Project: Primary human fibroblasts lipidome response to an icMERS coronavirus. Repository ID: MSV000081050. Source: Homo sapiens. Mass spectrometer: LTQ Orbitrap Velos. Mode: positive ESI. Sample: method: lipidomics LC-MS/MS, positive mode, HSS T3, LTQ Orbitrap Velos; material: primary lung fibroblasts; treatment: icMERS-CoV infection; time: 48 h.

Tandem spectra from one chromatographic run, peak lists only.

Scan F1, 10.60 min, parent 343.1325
{"data": [[104.9577,45.8],[167.0789,6.3],[202.1167,6.5],[209.0985,4.5],[221.0665,24.0],[223.0316,100.0],[239.0577,5.8],[243.0258,9.5],[271.1755,7.7],[283.2796,31.1],[285.0610,5.0],[296.2526,5.1],[298.2385,12.4],[311.2643,5.7],[313.1504,11.5],[314.9561,17.0],[325.1921,40.7],[326.2457,5.7]]}

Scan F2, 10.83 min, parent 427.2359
{"data": [[128.9465,12.8],[140.0011,21.3],[185.0885,10.1],[203.2236,11.4],[255.1524,9.6],[269.1830,100.0],[287.2193,29.5],[293.2257,5.5],[297.3267,6.7],[305.3084,5.3],[315.3611,21.0],[341.1116,9.0],[343.2379,9.6],[367.2877,10.9],[409.2458,31.1],[410.3708,12.4],[418.4292,8.9],[419.5016,6.2]]}

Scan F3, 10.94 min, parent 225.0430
{"data": [[105.0333,24.1],[108.9040,6.4],[109.1012,4.2],[113.0599,2.8],[123.0554,2.4],[123.1170,3.1],[141.0657,4.7],[165.0547,4.2],[166.9574,100.0],[184.8892,10.9],[184.9682,7.8],[189.1655,3.3],[197.0960,7.9],[207.1133,7.7],[207.1407,2.5],[207.1748,5.5],[209.0290,61.6],[211.0078,16.0]]}

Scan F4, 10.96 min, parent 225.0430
{"data": [[95.0614,5.1],[104.9850,18.1],[109.1432,10.0],[123.0877,16.9],[137.1679,8.4],[151.0959,10.8],[155.1048,5.2],[165.1411,17.3],[167.1542,6.0],[179.1485,11.6],[181.0228,4.6],[183.1456,5.9],[189.1228,23.0],[197.1470,5.5],[207.1505,100.0],[208.9729,89.1],[210.0114,4.7],[211.0312,22.1]]}

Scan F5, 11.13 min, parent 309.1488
{"data": [[109.0374,5.3],[115.0401,6.3],[119.0730,12.7],[123.1068,3.5],[173.2100,3.9],[207.1134,12.7],[208.1426,4.2],[221.1469,49.5],[225.1853,3.8],[231.0962,7.9],[249.2150,11.5],[251.3076,4.7],[253.1060,100.0],[263.2405,6.4],[273.1837,7.7],[277.2381,39.6],[281.2325,6.8],[291.2126,66.5]]}

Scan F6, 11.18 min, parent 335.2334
{"data": [[123.0640,7.3],[155.1276,3.0],[191.1826,2.7],[195.1723,8.7],[221.1777,4.1],[229.1225,2.5],[235.2018,2.8],[264.2977,2.4],[271.2058,2.4],[273.1987,3.1],[275.0525,2.9],[277.1332,3.3],[279.2781,2.7],[289.3591,3.4],[291.2876,3.8],[307.3117,4.5],[317.2865,100.0],[318.3766,5.4]]}

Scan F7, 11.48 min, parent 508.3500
{"data": [[109.0382,10.1],[239.1839,7.7],[295.3059,7.4],[339.3282,8.7],[395.1600,12.6],[421.2872,8.5],[446.3491,11.3],[448.2260,16.9],[450.3456,24.9],[463.2404,19.2],[463.9801,12.2],[464.9636,10.6],[472.2134,7.1],[473.4557,10.8],[490.3360,81.7],[491.2724,49.0],[499.5146,100.0],[500.3380,18.5]]}

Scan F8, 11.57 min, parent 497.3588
{"data": [[116.0606,100.0],[142.1743,7.8],[182.1120,93.0],[183.0046,9.5],[312.3214,25.8],[324.3451,17.9],[357.2255,14.8],[399.4431,70.3],[411.2753,10.8],[422.3123,25.7],[423.4588,7.2],[437.4446,10.0],[441.4694,7.1],[465.3208,7.1],[479.3927,32.8],[480.5623,42.5],[488.8041,9.4],[489.4588,8.6]]}

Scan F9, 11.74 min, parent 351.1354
{"data": [[185.1216,5.3],[193.0817,5.8],[229.0474,9.7],[231.1708,5.6],[237.1315,8.8],[247.1053,5.7],[249.0985,10.5],[255.1588,5.6],[277.1869,5.4],[279.3003,5.3],[289.2525,6.8],[291.2194,7.8],[293.2061,6.0],[315.2857,7.5],[316.0109,5.1],[319.2600,16.8],[333.3063,100.0],[334.2185,8.5]]}

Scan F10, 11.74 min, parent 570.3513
{"data": [[104.1075,3.6],[121.9689,3.2],[123.1167,20.4],[128.9532,3.6],[155.1305,4.5],[162.1660,3.0],[202.1084,7.4],[216.1230,45.7],[222.1191,3.5],[236.1369,3.2],[240.2711,2.6],[265.1232,3.6],[316.1949,5.9],[356.2301,100.0],[382.2501,4.9],[445.1431,3.4],[557.3125,2.9],[570.3503,72.9]]}

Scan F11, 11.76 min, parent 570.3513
{"data": [[195.0605,9.9],[216.1518,31.3],[298.3644,8.8],[316.2444,6.6],[356.2722,100.0],[357.2828,17.8],[385.3422,14.9],[416.4216,6.3],[482.7881,6.3],[510.3065,12.1],[511.2364,10.4],[512.4291,37.7],[525.6816,6.3],[526.9286,6.5],[534.3333,12.9],[552.3251,10.0],[553.4733,50.3],[561.9250,23.3]]}

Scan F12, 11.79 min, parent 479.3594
{"data": [[128.9534,90.9],[241.2608,45.6],[275.1676,46.4],[308.1960,97.5],[320.2573,40.9],[392.2531,100.0]]}

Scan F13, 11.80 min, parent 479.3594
{"data": [[191.0316,2.1],[376.3362,2.8],[377.2660,3.5],[392.2825,100.0],[403.4650,2.4],[419.1732,8.0],[421.1823,3.8],[423.1969,2.5],[435.3093,3.1],[438.3569,2.0],[443.3024,2.9],[453.7515,2.2],[461.3918,20.8],[463.1308,4.2]]}

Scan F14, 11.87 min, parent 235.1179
{"data": [[97.1122,66.3],[113.0042,6.2],[118.0730,12.6],[123.0973,5.7],[135.0316,10.1],[137.0609,15.6],[147.1323,5.0],[149.1464,7.0],[151.0781,24.5],[157.0481,4.6],[165.0634,42.0],[175.1116,6.7],[177.1317,9.3],[179.0804,81.3],[189.1512,11.1],[193.0974,26.2],[207.1778,13.6],[217.1196,100.0]]}

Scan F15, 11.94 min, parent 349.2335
{"data": [[123.1077,9.4],[125.1511,7.3],[149.0880,28.0],[160.9679,9.9],[199.2286,18.0],[223.2502,6.4],[247.1176,8.9],[251.2650,7.1],[261.2208,11.9],[263.1090,13.1],[265.0955,10.7],[273.2037,7.4],[276.0284,6.4],[289.1624,8.0],[291.1715,19.5],[317.2711,12.6],[321.1901,11.4],[331.3221,100.0]]}

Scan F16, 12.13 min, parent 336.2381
{"data": [[165.0203,3.1],[179.1364,4.3],[195.2190,5.0],[207.1078,2.7],[218.1996,3.9],[220.1952,2.4],[235.0723,9.2],[250.9371,4.6],[255.0203,2.0],[280.2392,7.3],[291.2269,100.0],[292.2762,4.4],[294.2285,3.6],[300.3642,5.6],[318.2586,47.0],[319.3863,13.4]]}

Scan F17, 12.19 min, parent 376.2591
{"data": [[168.1105,6.0],[205.1620,7.6],[247.2043,6.9],[255.2328,9.3],[273.1040,7.2],[291.2862,14.0],[293.3102,28.6],[302.3034,38.7],[303.2823,7.1],[316.3262,14.6],[317.2749,9.0],[320.1068,7.9],[330.3635,9.6],[331.1100,12.3],[334.3495,10.2],[348.3374,5.8],[358.2119,100.0],[359.3386,32.8]]}

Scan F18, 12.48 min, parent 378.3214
{"data": [[118.8918,43.9],[128.9539,81.5],[133.0709,56.7],[145.1216,100.0],[174.9589,49.8],[187.8888,50.1],[194.9244,43.6],[201.9040,54.0],[240.0651,44.8],[310.0642,44.4],[314.8678,60.9],[329.9218,54.1],[339.9112,54.3],[341.1864,49.6],[360.2549,52.4]]}

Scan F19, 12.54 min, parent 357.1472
{"data": [[171.1023,10.6],[197.1459,12.5],[219.0752,9.4],[231.1026,11.1],[235.1311,15.3],[240.2422,18.1],[255.2379,21.6],[283.2170,22.8],[287.1366,21.2],[297.2678,43.5],[299.2407,20.2],[311.2753,22.3],[315.3557,28.5],[325.3458,26.7],[330.9546,11.8],[339.2492,100.0],[341.2010,25.6],[348.8461,31.7]]}

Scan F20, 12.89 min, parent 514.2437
{"data": [[177.1355,9.6],[369.1434,10.0],[379.3342,7.5],[402.4038,8.2],[426.4641,7.5],[429.2306,11.3],[430.1446,14.7],[442.8748,7.4],[451.0669,10.9],[454.0939,21.2],[457.1184,11.2],[469.0387,60.6],[470.2068,18.4],[479.4977,19.3],[496.2640,78.8],[497.4527,100.0],[506.3222,15.1],[508.1089,9.8]]}

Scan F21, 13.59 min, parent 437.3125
{"data": [[384.3751,2.8],[392.2795,100.0],[402.3909,12.7],[419.3970,23.7],[420.4102,16.0]]}

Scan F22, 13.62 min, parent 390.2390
{"data": [[223.1086,3.9],[306.2243,100.0],[307.1661,17.2],[362.2809,5.5]]}

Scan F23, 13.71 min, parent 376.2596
{"data": [[205.1270,10.7],[217.0208,8.6],[237.2401,16.7],[240.1523,11.2],[271.2661,10.4],[276.2641,7.8],[281.3465,7.8],[290.9458,10.6],[293.0780,35.6],[293.9328,9.0],[313.2858,9.7],[317.0197,21.1],[320.3386,16.4],[331.3472,22.7],[340.2864,10.0],[341.2195,10.5],[358.2399,100.0],[359.2548,88.3]]}

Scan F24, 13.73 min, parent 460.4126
{"data": [[140.1348,13.0],[321.3045,20.4],[322.2818,2.4],[347.3996,2.8],[348.3197,100.0],[349.3848,10.3],[397.2879,4.6],[401.4943,3.3],[403.2548,3.0],[405.1253,2.6],[415.3505,2.9],[428.2708,3.2],[442.5204,6.3],[443.4051,15.2],[451.9992,2.7],[454.2951,2.1]]}

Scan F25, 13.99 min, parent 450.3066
{"data": [[190.1736,3.7],[309.3394,5.8],[349.6662,5.4],[352.4014,6.2],[365.3408,8.1],[387.3669,8.3],[389.3535,5.3],[391.3993,15.3],[392.3513,100.0],[405.3977,5.5],[406.0984,7.9],[414.4294,5.6],[415.3449,3.8],[418.3917,5.5],[423.2898,4.6],[432.5115,31.1],[433.4329,14.0],[442.3206,5.2]]}

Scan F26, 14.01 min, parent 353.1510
{"data": [[213.2076,9.5],[231.2055,8.8],[233.1615,15.1],[251.2032,5.7],[263.3157,8.2],[265.2825,6.4],[270.2757,8.9],[271.2242,15.0],[279.3300,7.1],[293.3142,6.4],[297.2687,19.9],[307.3795,12.6],[317.2922,12.5],[318.2935,6.6],[321.3553,13.5],[325.2454,15.6],[335.2173,100.0],[336.3794,39.8]]}

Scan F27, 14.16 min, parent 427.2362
{"data": [[111.0435,8.3],[128.9833,11.6],[185.1108,6.3],[241.2195,5.8],[258.2031,8.1],[259.2658,7.2],[269.1950,100.0],[287.2872,24.3],[315.3405,35.0],[353.1659,10.0],[367.3870,12.6],[369.2900,10.4],[370.7915,6.5],[383.1753,5.1],[397.0960,5.3],[399.4832,5.2],[409.3998,37.8],[410.3563,11.3]]}

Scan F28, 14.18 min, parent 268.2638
{"data": [[99.0512,8.3],[136.1210,11.5],[149.0858,9.9],[155.0831,8.5],[156.0506,15.1],[166.1665,9.8],[176.2063,5.6],[184.1962,7.1],[187.0889,6.5],[192.0022,7.8],[211.2278,16.9],[212.1514,100.0],[218.2279,5.9],[222.2128,17.3],[223.9866,6.3],[240.1273,10.2],[250.2824,75.4],[251.2495,29.5]]}

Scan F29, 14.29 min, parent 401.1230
{"data": [[199.0430,12.5],[200.1560,14.1],[201.1242,25.7],[241.2331,8.6],[265.1867,16.0],[271.1876,5.0],[299.2419,39.8],[300.1786,83.3],[301.2355,100.0],[327.2708,4.7],[329.2429,9.6],[345.3382,10.2],[356.3650,6.1],[356.9656,6.5],[365.4225,17.9],[369.2873,7.4],[383.4336,67.3],[384.3257,11.0]]}

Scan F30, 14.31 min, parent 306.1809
{"data": [[162.0932,4.6],[166.1936,9.2],[179.0841,5.4],[183.2105,12.9],[184.1607,27.2],[193.1401,4.8],[218.1562,5.8],[222.1158,53.3],[223.1299,100.0],[224.0895,5.8],[244.2336,6.1],[249.2494,5.8],[250.2663,10.9],[261.2384,35.0],[264.2538,13.1],[278.2931,12.6],[288.1994,50.7],[289.1531,18.1]]}

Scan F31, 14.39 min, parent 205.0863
{"data": [[107.0922,17.9],[111.0278,11.0],[146.9885,44.8],[147.9604,24.8],[149.0281,100.0],[163.1850,48.2],[163.9687,5.4],[165.0597,34.0],[176.9407,24.6],[187.1414,48.6],[188.1245,70.8],[202.1720,89.0]]}

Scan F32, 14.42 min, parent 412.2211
{"data": [[257.0904,3.7],[313.1520,18.8],[328.1621,2.2],[355.1502,100.0],[356.1578,78.0],[369.2145,4.2],[412.2202,71.8]]}

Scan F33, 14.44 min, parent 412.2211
{"data": [[313.1487,9.6],[355.1761,32.9],[356.1676,100.0],[357.1506,8.5],[367.4512,3.2],[369.2157,13.6],[394.3308,5.9],[395.3459,5.6]]}

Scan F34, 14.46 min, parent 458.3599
{"data": [[263.2810,4.6],[357.1883,4.1],[371.4505,4.2],[373.1201,23.7],[374.3571,3.7],[385.1856,6.8],[387.0208,15.9],[395.3381,3.7],[396.2531,3.7],[399.2012,12.7],[400.3945,28.8],[401.2220,5.8],[413.4274,25.8],[414.6951,7.9],[426.4384,16.1],[441.4607,12.0],[448.6749,5.3],[450.0428,100.0]]}

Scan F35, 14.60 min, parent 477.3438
{"data": [[128.8303,10.8],[390.2591,100.0],[419.4398,3.8],[432.3940,2.7],[459.2657,4.2],[460.3241,10.6],[469.1629,7.0]]}

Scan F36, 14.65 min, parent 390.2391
{"data": [[223.1253,3.9],[306.2480,100.0],[307.2043,17.0],[362.3234,5.7]]}

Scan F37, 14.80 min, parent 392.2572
{"data": [[160.8205,2.3],[167.9792,2.1],[223.1275,2.6],[224.7857,2.2],[265.2247,2.0],[278.2083,3.8],[306.1820,17.6],[307.1844,51.4],[307.2665,2.4],[308.1865,100.0],[374.2425,10.7]]}

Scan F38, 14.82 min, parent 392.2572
{"data": [[290.1517,5.9],[306.1649,7.4],[307.1605,24.1],[308.1843,34.9],[309.1509,2.7],[374.2590,100.0]]}

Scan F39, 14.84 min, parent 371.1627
{"data": [[129.0418,16.9],[147.1028,7.0],[177.1129,6.5],[202.1373,10.7],[249.2017,7.2],[255.0910,14.9],[259.2398,28.4],[268.2859,80.7],[283.3051,8.5],[311.3526,6.4],[324.3127,15.4],[325.3317,15.2],[336.2897,8.0],[341.2234,6.8],[352.3705,19.0],[353.3116,100.0],[354.3025,14.3],[355.2092,39.1]]}

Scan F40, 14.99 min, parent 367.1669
{"data": [[123.1140,4.4],[144.9754,4.7],[179.1393,3.5],[239.2622,3.0],[245.1426,3.4],[264.9388,5.7],[279.2255,5.4],[280.1699,4.0],[283.3410,4.8],[295.1829,3.4],[307.2707,16.1],[309.1277,73.7],[311.2933,5.1],[331.3168,11.7],[337.2591,2.9],[340.1546,23.7],[349.3133,100.0],[350.2917,13.4]]}

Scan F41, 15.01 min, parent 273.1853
{"data": [[97.0585,2.6],[137.1344,3.6],[149.1412,6.2],[161.0916,3.8],[163.1581,2.9],[171.1039,3.8],[175.0783,4.0],[187.0032,2.9],[189.1726,2.6],[215.2372,5.6],[217.1889,32.7],[227.2285,3.0],[229.2077,3.1],[241.1879,2.7],[245.2313,4.8],[255.2106,100.0],[256.2440,11.3],[259.3044,11.0]]}

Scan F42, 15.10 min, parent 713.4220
{"data": [[159.0104,5.9],[166.1617,2.9],[216.0270,100.0],[217.1096,3.7],[242.1312,3.5],[298.1791,62.4],[299.2367,3.2],[367.3022,2.6],[416.3325,15.0],[459.3378,3.5],[499.3591,94.3],[500.3956,10.7],[525.5019,3.1],[538.5206,8.4],[581.4729,46.1],[582.4777,6.3],[695.9089,2.3]]}

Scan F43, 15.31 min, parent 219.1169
{"data": [[57.0475,2.8],[91.0484,100.0],[125.0935,5.9],[135.1570,7.1],[136.9753,2.1],[140.9980,75.0],[145.0622,2.8],[149.0998,6.7],[150.1326,2.3],[159.1218,4.3],[163.1786,16.6],[173.1886,3.7],[175.0688,3.5],[177.2231,9.5],[178.0639,7.9],[191.1224,11.4],[201.1130,25.4],[209.8401,2.0]]}

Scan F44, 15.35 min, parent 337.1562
{"data": [[123.0929,3.4],[177.1459,3.3],[191.1772,7.0],[209.1723,7.9],[223.1672,4.9],[235.1750,7.4],[249.2932,4.0],[251.2252,6.7],[263.3087,6.0],[277.2905,9.4],[279.1499,6.8],[281.2444,3.1],[291.3466,6.3],[292.3266,13.4],[301.3102,12.9],[309.3843,8.9],[319.2936,100.0],[320.2775,7.6]]}

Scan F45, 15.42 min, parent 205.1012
{"data": [[81.0634,5.5],[92.9940,5.6],[107.0416,26.7],[120.9974,28.8],[123.0351,15.1],[135.1734,83.0],[147.0985,80.0],[149.0950,100.0],[161.1042,12.5],[163.0957,61.3],[164.0897,9.1],[167.0173,6.6],[187.1874,54.8],[188.0311,69.4],[198.1874,21.9],[200.1505,74.8],[202.1507,17.7],[203.1596,77.4]]}

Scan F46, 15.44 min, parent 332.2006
{"data": [[193.1703,8.2],[219.1334,28.4],[244.8487,7.1],[248.3044,11.9],[255.0919,16.3],[269.3101,14.6],[272.1541,19.7],[273.2129,8.4],[275.0483,9.8],[276.0590,20.7],[287.3041,24.9],[288.3041,14.5],[290.3341,9.6],[297.1777,26.2],[300.3725,7.4],[304.3507,16.0],[314.1227,100.0],[315.3228,31.1]]}

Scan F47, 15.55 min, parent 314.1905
{"data": [[104.9883,3.8],[165.1736,9.4],[184.0948,6.8],[185.1512,7.5],[219.0760,42.5],[235.1190,2.2],[254.2622,2.1],[279.2375,2.3],[296.2870,38.6],[297.1752,100.0]]}

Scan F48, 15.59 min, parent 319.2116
{"data": [[151.1334,2.2],[179.1735,2.0],[197.0739,24.1],[207.0221,27.0],[219.1748,4.2],[245.2077,5.4],[259.1526,2.2],[262.2467,3.5],[263.1057,100.0],[273.2077,2.5],[301.1788,17.5]]}

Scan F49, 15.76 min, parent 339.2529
{"data": [[109.0893,2.1],[123.1305,2.9],[149.0142,2.9],[151.1355,7.4],[197.1217,2.6],[217.1019,32.3],[219.1233,2.0],[265.2178,4.5],[275.2815,4.2],[285.3470,4.7],[293.2544,5.3],[303.2931,12.2],[321.3217,100.0]]}

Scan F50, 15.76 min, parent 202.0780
{"data": [[128.9534,1.3],[142.1591,24.6],[146.1537,1.2],[184.2060,1.9],[202.0779,100.0]]}

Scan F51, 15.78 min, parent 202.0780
{"data": [[72.0898,11.2],[116.1301,8.1],[142.1362,100.0],[156.1416,19.6],[160.1649,4.2],[167.1068,13.7],[185.1627,72.8]]}

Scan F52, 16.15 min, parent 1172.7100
{"data": [[251.1421,4.3],[309.2021,2.3],[311.1419,2.4],[329.1927,13.7],[353.1617,4.2],[373.2896,2.1],[477.2856,15.6],[529.4808,2.1],[573.4415,2.1],[697.5269,2.1],[1051.6494,20.4],[1111.7617,2.6],[1155.6864,100.0],[1156.4929,2.8]]}

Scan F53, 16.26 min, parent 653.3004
{"data": [[541.2457,21.1],[551.3922,2.3],[579.2471,8.7],[595.6093,3.0],[597.3052,100.0],[598.2469,7.5],[635.3566,5.1]]}

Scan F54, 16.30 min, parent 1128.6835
{"data": [[251.1004,3.8],[329.2100,13.3],[353.2659,3.5],[373.2940,2.2],[397.2777,2.4],[441.3859,2.1],[477.3421,13.3],[485.4523,2.1],[521.4393,2.9],[1007.6790,20.4],[1067.8483,3.1],[1111.7479,100.0]]}

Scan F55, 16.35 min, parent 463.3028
{"data": [[116.9885,17.3],[128.9541,25.8],[133.0863,30.6],[164.9197,31.3],[264.0479,16.2],[303.1807,76.6],[329.3221,18.1],[330.0384,18.6],[356.8476,20.7],[375.2533,47.7],[395.4180,15.2],[451.6734,18.6],[463.3044,100.0]]}

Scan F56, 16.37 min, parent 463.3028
{"data": [[351.3751,3.6],[370.8810,3.6],[376.3188,14.0],[385.2845,3.6],[386.3665,4.5],[389.3133,3.5],[400.1380,3.4],[403.1010,11.6],[405.3087,100.0],[417.4630,3.9],[427.5186,3.6],[428.5088,4.4],[435.2167,3.2],[441.3707,3.5],[445.4901,28.0],[446.2520,43.5],[454.8301,66.8],[455.4351,22.5]]}

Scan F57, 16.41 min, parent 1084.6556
{"data": [[309.2501,2.8],[329.2243,12.5],[353.2140,2.6],[477.3217,11.6],[529.4525,2.1],[741.4935,2.4],[963.6433,25.0],[979.7810,2.5],[1023.7098,2.9],[1067.6725,100.0],[1068.3987,2.2]]}

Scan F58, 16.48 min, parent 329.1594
{"data": [[95.9561,7.0],[98.9839,92.8],[102.9568,5.6],[117.0698,11.1],[129.9755,6.6],[149.0592,9.4],[174.9916,20.8],[187.1120,44.7],[209.0965,14.4],[226.8866,13.4],[251.1427,34.1],[268.2635,100.0],[269.1891,14.2],[286.8143,6.9]]}

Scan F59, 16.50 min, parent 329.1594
{"data": [[117.0786,5.3],[157.0225,4.5],[175.1640,3.9],[187.0769,8.8],[207.1840,7.6],[209.1552,7.4],[213.0803,26.2],[217.0017,20.4],[251.0399,14.1],[253.0007,27.1],[259.2520,7.6],[268.2691,27.5],[269.1882,41.8],[273.0329,100.0],[284.2581,4.7],[301.2522,5.7],[311.2545,18.1],[312.3156,6.7]]}

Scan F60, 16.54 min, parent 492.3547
{"data": [[138.0960,3.5],[258.0943,4.2],[351.3762,2.8],[392.9427,8.5],[394.8151,3.1],[405.2273,100.0],[408.0297,3.6],[411.1896,8.0],[415.3687,2.9],[432.2687,5.4],[440.8729,4.9],[447.4562,11.5],[456.4521,5.5],[457.2706,7.5],[474.4316,19.4],[475.2162,6.4],[476.7426,3.1],[483.9085,43.6]]}

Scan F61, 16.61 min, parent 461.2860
{"data": [[115.8629,23.5],[128.9526,34.6],[135.0812,41.6],[140.1439,57.5],[149.0589,55.5],[197.1095,27.9],[209.0820,25.3],[232.0077,37.6],[255.1364,60.0],[283.1340,44.1],[294.7801,30.0],[348.2871,100.0],[349.2899,29.9],[415.1215,26.9]]}

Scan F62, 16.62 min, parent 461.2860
{"data": [[140.1195,12.9],[284.9628,16.6],[287.3407,11.6],[301.1364,18.7],[303.3013,14.3],[307.3033,11.8],[321.3388,41.9],[323.1799,12.9],[339.2234,42.6],[348.4061,86.0],[349.3547,23.5],[370.8051,11.3],[401.1591,35.4],[403.1467,31.8],[405.2098,20.1],[416.4709,13.8],[443.3034,100.0],[444.3158,47.4]]}

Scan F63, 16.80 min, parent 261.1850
{"data": [[107.1411,16.1],[111.1204,11.4],[135.1447,12.8],[139.1614,9.8],[149.0352,24.3],[151.1932,12.8],[163.0601,17.3],[171.9320,9.8],[177.0775,79.3],[187.1400,8.7],[189.1493,12.5],[191.1956,29.4],[201.1139,9.9],[217.2202,16.3],[218.9208,14.2],[233.2880,14.5],[243.2002,100.0],[244.2428,24.3]]}

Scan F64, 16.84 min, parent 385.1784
{"data": [[159.0798,5.3],[237.2018,5.0],[243.2071,12.2],[245.1935,13.3],[253.1607,9.3],[255.1746,9.2],[264.9937,5.3],[268.3135,100.0],[269.3210,5.7],[283.3202,10.4],[287.2039,6.7],[311.3078,6.6],[325.2560,8.4],[327.3995,9.9],[329.2698,10.5],[340.3991,27.3],[367.2020,61.1],[368.2525,12.1]]}

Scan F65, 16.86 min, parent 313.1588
{"data": [[91.0904,19.1],[149.0493,3.5],[193.2354,2.3],[207.2325,2.7],[217.1060,73.4],[225.2363,2.5],[235.1226,30.4],[253.2187,16.8],[257.2721,6.8],[271.3317,4.1],[281.2723,5.4],[284.3470,9.9],[285.3568,4.3],[295.1712,100.0],[296.2870,5.6]]}

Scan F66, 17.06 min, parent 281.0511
{"data": [[97.0984,4.6],[109.0928,2.8],[110.9877,2.9],[123.0791,3.7],[125.0657,2.5],[137.0910,2.5],[139.0797,2.5],[151.1508,2.5],[163.1120,2.8],[169.0888,3.2],[179.1570,3.0],[193.1183,2.2],[221.2397,2.1],[225.1556,2.3],[235.2560,12.4],[245.2329,22.9],[263.2268,100.0],[264.1845,2.3]]}

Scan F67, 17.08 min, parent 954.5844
{"data": [[329.2766,2.7],[330.3044,4.8],[478.3613,3.8],[479.4680,3.5],[832.5876,7.9],[833.5860,28.1],[936.7912,13.5],[937.6991,100.0]]}

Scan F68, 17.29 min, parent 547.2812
{"data": [[350.3837,4.4],[405.4821,5.6],[435.4828,7.2],[436.4630,4.9],[461.5247,4.3],[462.5441,8.4],[474.2300,4.6],[487.3158,66.6],[487.9591,5.7],[489.2499,11.6],[491.4029,4.7],[503.4605,7.3],[504.5439,4.7],[505.4304,60.1],[513.3146,6.0],[530.4434,35.3],[531.4542,100.0],[539.8277,4.1]]}

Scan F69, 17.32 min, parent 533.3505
{"data": [[194.9537,41.9],[379.2774,12.6],[428.1657,10.4],[435.4446,33.9],[441.5414,18.9],[445.4489,24.1],[448.2514,14.5],[473.2327,37.4],[474.2003,10.1],[475.3491,29.8],[477.2814,32.5],[489.4446,50.1],[491.2180,13.2],[501.7583,11.3],[503.8528,11.4],[515.4470,100.0],[516.4870,36.2],[525.0796,25.7]]}

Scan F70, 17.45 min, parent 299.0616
{"data": [[144.1373,74.2],[157.2045,47.7],[179.9414,44.2],[212.0763,42.2],[253.1958,97.0],[270.2809,97.6],[271.2823,100.0],[281.1909,64.3]]}

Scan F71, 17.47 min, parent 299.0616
{"data": [[109.1118,6.0],[144.1316,8.3],[167.1959,4.1],[169.1069,4.4],[207.0327,3.8],[225.2492,7.1],[239.1931,16.7],[241.1890,6.8],[243.2057,12.0],[245.2864,4.5],[253.1849,24.4],[257.1943,9.1],[263.2610,18.2],[270.3393,17.8],[271.3372,8.0],[281.2972,100.0],[282.2573,11.8],[290.7055,4.0]]}

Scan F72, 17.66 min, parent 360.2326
{"data": [[150.1542,24.7],[158.1576,16.2],[206.1519,13.1],[209.1053,13.5],[239.1206,22.0],[248.2406,16.6],[258.1603,15.3],[274.9621,49.1],[286.2301,23.4],[299.3606,26.3],[304.3252,12.3],[315.3064,44.5],[318.3087,14.5],[325.2180,36.3],[332.2261,14.3],[334.8946,11.8],[342.3309,100.0],[343.3288,26.2]]}

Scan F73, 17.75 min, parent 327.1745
{"data": [[99.0302,5.3],[105.0387,7.2],[140.0764,3.7],[175.0582,7.7],[183.2264,4.8],[205.0980,11.7],[207.1176,100.0],[214.2175,3.5],[223.1095,4.1],[225.1055,10.2],[243.0924,6.0],[249.0966,11.3],[250.9875,48.9],[267.2017,11.2],[283.2682,4.5],[285.2984,4.9],[299.2579,3.8],[309.2614,46.1]]}

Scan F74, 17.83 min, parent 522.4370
{"data": [[144.9968,11.5],[217.0657,5.2],[289.2200,20.8],[361.3057,6.1],[433.1729,5.4],[477.3566,2.2],[503.6560,2.6],[505.3924,100.0]]}
